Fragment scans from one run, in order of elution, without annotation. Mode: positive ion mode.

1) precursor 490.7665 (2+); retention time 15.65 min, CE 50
114.3265;4
129.1025;8
228.4173;100
332.8094;6
525.9333;6

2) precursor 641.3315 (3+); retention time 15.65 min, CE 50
155.0828;20
167.2569;17
228.1747;17
228.3587;21
228.4165;100
518.7800;18
641.3306;41
1380.9280;22
1899.4457;26

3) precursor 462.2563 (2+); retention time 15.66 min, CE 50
103.9342;8
140.1962;8
164.2174;9
228.4173;100
455.2393;12
544.4130;9
652.3576;12
744.4999;10
771.8181;9
833.6530;9

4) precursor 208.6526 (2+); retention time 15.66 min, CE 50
70.0649;100
79.3536;17
84.0445;33
84.0807;84
86.0899;17
86.0964;33
112.0871;16
157.1094;23
228.4301;57
255.2292;15

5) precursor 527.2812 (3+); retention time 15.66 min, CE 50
194.0095;27
222.8662;31
228.4219;100
391.5254;27
622.8323;29
655.3401;51
1107.4203;32
1246.8911;29

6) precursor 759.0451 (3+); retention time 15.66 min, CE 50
194.7052;13
203.1863;15
228.4175;100
260.0860;19
394.5745;14
911.4507;19
2213.1348;19

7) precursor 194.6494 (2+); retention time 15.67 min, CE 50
56.0493;5
67.0542;3
69.0698;7
84.0807;100
86.0963;18
129.1022;8
186.1364;2
228.4084;3

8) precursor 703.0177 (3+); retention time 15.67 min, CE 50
171.0773;23
226.1201;13
228.4245;100
269.3305;14
643.3123;14
703.0206;40
711.8304;15
1099.6517;14

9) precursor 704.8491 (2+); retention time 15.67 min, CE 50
187.1073;30
228.4053;38
228.4329;31
246.6152;16
378.4444;17
469.7708;16
544.3760;20
696.3362;18
704.8505;100
1007.5109;23
1035.4939;19
1171.6946;21

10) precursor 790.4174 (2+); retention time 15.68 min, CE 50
162.3541;12
185.9432;11
204.5245;12
219.7444;12
228.4012;99
228.4334;100
283.1266;15
324.5606;15
339.9315;11
519.6739;13
790.4197;29
1012.8450;13
1091.2882;15

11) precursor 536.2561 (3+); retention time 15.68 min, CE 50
228.3973;25
228.4285;100
299.4138;16
607.9235;15

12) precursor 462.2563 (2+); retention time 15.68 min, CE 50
110.0717;37
228.4048;100
228.4363;66
240.7208;35
242.1615;33
322.7508;36
390.6547;38
391.4265;35
613.8819;43

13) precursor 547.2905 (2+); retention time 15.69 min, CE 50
127.0866;46
129.1023;85
135.4464;24
187.9182;26
228.4118;84
581.3112;40
609.3119;100
784.9777;36

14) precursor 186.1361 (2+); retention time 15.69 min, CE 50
56.0495;4
69.0696;5
70.0653;2
84.0807;100
85.0840;10
86.0963;12
129.1016;5
228.4052;2

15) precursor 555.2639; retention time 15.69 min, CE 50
70.0651;100
86.0602;12
136.5409;11
204.7509;11
228.4158;19

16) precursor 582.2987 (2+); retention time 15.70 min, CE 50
127.0866;21
138.0549;8
138.0672;8
140.0818;7
143.0814;27
155.0819;14
158.0926;8
171.0767;31
175.1198;15
197.1031;44
214.1302;12
228.4093;6
268.1314;9
356.1960;6
384.2012;8
390.7037;17
399.1978;7
475.7433;8
496.2493;6
582.2994;100
623.3255;14
651.3248;16
683.3450;17
780.4006;7
837.4170;6
950.4661;29
951.4778;6
961.4878;7

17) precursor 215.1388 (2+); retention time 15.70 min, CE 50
70.0650;100
72.0808;3
116.0706;3
215.1396;5
228.4050;5
228.4362;3

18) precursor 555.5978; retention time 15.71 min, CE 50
60.1413;12
68.6239;12
70.0651;86
86.0603;13
228.4178;100

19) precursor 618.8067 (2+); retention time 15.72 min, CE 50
171.0755;20
197.1032;26
228.4286;100
244.1293;20
281.5340;17
359.0013;18
435.0566;18
485.2486;15
511.2546;18
512.2413;17
518.3234;15
554.7770;23
618.8111;85

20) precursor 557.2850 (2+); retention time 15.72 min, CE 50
129.1028;27
146.6936;17
168.1085;19
224.4812;18
228.4104;100
579.9238;20
599.1457;19
689.3623;20
899.4731;25

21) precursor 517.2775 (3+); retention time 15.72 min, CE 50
215.2169;14
228.4174;100
484.3643;16

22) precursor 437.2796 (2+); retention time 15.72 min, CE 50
109.1614;9
129.1021;17
153.0756;9
228.4176;100
396.1221;9
497.3433;9
813.4611;9
823.4842;12

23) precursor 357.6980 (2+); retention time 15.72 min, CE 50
82.1760;21
84.0806;100
134.5880;27
145.7447;25
147.6047;24
228.4064;43
228.4320;33
366.3043;21

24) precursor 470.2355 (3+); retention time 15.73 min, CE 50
156.5476;36
228.4113;100
228.4372;48
279.6739;37
516.9471;47
558.2533;40
611.8029;71
1011.6407;46

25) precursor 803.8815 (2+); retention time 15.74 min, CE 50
228.4062;100
228.4380;38
531.0409;12
1136.9973;12

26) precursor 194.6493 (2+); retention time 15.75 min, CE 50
56.0494;3
67.0542;3
69.0698;8
84.0807;100
86.0963;19
129.1021;9
163.1333;2
260.1985;2

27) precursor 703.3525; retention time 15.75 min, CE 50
84.0442;38
85.6089;29
116.7213;26
152.5473;28
228.4014;82
228.4329;100

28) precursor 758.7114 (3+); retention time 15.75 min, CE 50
228.4176;100
681.1055;13
911.4494;14

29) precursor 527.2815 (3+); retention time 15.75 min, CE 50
211.2775;27
224.1703;28
228.4178;100
253.3134;27
993.8059;26

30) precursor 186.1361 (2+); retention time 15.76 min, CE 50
56.0494;4
69.0697;7
84.0806;100
85.0840;2
86.0963;14
129.1020;5

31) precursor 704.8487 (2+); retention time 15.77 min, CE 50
187.1077;13
228.3934;12
228.4244;100
704.8488;43
707.6765;8

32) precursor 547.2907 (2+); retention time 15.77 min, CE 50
138.9196;9
228.4174;100
442.9922;9
567.6008;7
648.2722;9
698.7504;8
779.1094;8
848.1537;9

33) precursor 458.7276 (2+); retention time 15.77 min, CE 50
107.7482;48
119.8917;46
129.1022;93
141.0672;47
181.2469;43
228.4064;88
228.4333;100
513.7250;43
650.6031;54

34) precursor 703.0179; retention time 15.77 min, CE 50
84.0444;95
113.9997;73
145.8232;69
281.0922;79
617.0621;100

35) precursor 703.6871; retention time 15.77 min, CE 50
84.0445;100
86.0600;94
112.0872;76
121.1110;77
218.8160;74
236.8781;83
280.6974;77
309.1841;76
352.8887;67

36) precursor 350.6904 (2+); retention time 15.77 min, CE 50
84.0809;44
85.3131;27
94.4691;34
103.3763;37
103.9764;30
173.4058;29
188.7377;26
228.4046;100
228.4656;30
468.1591;35

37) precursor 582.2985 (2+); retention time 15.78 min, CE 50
127.0866;15
131.0819;8
143.0815;19
155.0815;12
158.0923;6
171.0761;27
175.1192;14
197.1034;34
214.1296;12
228.4120;7
268.1316;8
356.1962;5
374.6884;5
384.1986;7
390.7035;17
399.1968;5
475.7390;6
496.2507;4
545.2772;5
582.2982;100
623.3263;8
651.3239;10
683.3458;16
780.4102;6
837.4146;5
950.4591;27
951.4708;8
961.4851;7

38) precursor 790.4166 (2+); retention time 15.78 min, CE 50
228.4024;84
228.4315;100
344.0137;43
882.7859;46
1115.0872;49
1242.0585;47

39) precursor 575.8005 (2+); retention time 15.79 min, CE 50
228.4066;100
228.4384;29
789.7142;11
899.1058;9

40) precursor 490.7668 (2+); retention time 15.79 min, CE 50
129.1029;79
212.9570;41
228.4035;100
228.4335;72
332.8096;55
652.3584;42

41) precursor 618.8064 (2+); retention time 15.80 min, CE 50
178.8119;10
214.3076;10
228.4041;100
228.4366;54
404.1393;11
618.8101;25

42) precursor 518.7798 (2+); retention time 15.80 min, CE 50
129.1030;46
135.7940;33
198.1277;34
228.4011;53
228.4307;100
309.5191;36
461.6411;31
552.2838;83

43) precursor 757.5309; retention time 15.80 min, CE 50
81.7413;5
206.3415;6
228.4058;100
228.4379;37
559.8094;6

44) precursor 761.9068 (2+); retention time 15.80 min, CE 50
208.2151;6
228.4076;100
228.4389;27

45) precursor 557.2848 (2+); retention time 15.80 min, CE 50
116.7275;25
148.9677;23
154.9834;27
228.4089;100
633.6819;32

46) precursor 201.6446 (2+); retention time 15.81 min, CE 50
51.4836;3
55.0543;8
60.0556;8
64.4399;4
65.0602;5
70.0650;56
72.0806;29
84.0806;100
85.0648;4
112.0870;13
122.3934;3
129.1018;5
130.0866;6
157.1079;7
169.1335;4
175.1187;6
228.1819;8
228.4042;8
228.4329;5
274.1870;7
368.1340;4

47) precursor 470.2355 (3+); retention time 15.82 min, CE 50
228.4021;73
228.4277;100
551.2864;54

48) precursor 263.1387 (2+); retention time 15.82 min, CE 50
61.3888;7
70.0650;100
74.0657;6
84.0805;8
86.0966;7
153.9313;6
228.4085;14
258.0523;6

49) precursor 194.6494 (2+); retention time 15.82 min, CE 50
56.0494;3
69.0698;8
84.0806;100
86.0963;18
129.1020;7
147.1128;2
186.1362;3
260.1973;2

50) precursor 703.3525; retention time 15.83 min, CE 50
84.0444;19
228.4184;100
624.7782;15

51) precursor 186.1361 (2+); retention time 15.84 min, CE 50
56.0496;4
69.0699;7
84.0806;100
85.0839;2
86.0964;14
88.0394;3
129.1027;4
228.4065;5

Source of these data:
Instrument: Thermo Orbitrap Exploris 240
Run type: pooled QC
Run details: material: Bacterial cells
Dataset: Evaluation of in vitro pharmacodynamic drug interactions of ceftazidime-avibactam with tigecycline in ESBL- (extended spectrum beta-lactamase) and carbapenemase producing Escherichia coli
